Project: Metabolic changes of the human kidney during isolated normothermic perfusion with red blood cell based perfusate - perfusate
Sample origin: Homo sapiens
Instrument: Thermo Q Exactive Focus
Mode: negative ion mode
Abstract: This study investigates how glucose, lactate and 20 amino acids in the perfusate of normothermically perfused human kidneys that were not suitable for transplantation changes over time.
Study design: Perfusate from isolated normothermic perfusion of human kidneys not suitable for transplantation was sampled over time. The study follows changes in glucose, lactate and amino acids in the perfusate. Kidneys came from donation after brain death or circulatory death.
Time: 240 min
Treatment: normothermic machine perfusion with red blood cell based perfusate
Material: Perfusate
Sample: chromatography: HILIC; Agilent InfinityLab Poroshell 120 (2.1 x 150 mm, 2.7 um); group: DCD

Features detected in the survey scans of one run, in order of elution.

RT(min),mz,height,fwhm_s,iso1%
3.51,491.488,3.4e4,14,-
3.52,96.987,4.9e4,31,-
3.52,169.007,8.0e4,86,-
3.52,259.936,4.7e4,104,-
3.52,979.337,2.8e4,9,-
3.54,197.958,1.1e5,56,-
3.54,332.915,1.6e5,71,-
3.56,222.080,6.2e4,79,-
3.56,156.944,3.6e4,87,-
3.65,136.898,4.5e4,12,-
3.66,180.859,5.0e4,114,-
3.66,325.055,4.3e4,54,-
3.66,210.931,2.0e5,84,-
3.67,286.912,2.8e4,80,-
3.68,209.934,5.1e4,52,-
3.68,324.944,3.3e4,85,-
3.69,152.048,2.8e4,109,-
3.71,225.024,4.3e4,36,-
3.71,177.860,3.7e4,113,-
3.71,163.840,2.2e5,48,-
3.73,174.861,3.2e4,110,-
3.73,119.986,3.0e4,32,-
3.73,167.028,7.9e4,19,-
3.73,178.859,3.5e4,112,-
3.75,167.834,6.9e4,30,-
3.75,165.837,2.3e5,43,-
3.75,277.051,5.9e4,18,-
3.75,221.970,5.7e4,40,-
3.76,168.832,1.1e5,38,-
3.76,207.023,3.7e4,19,-
3.76,236.093,2.8e4,15,-
3.77,115.921,3.4e4,13,-
3.77,222.968,2.4e5,89,-
3.77,254.938,1.9e5,64,-
3.77,251.945,1.2e5,59,-
3.77,251.013,9.6e4,20,16
3.77,253.941,8.5e4,55,-
3.77,166.022,6.0e4,62,-
3.77,204.942,4.8e4,18,-
3.77,279.056,4.7e4,35,-
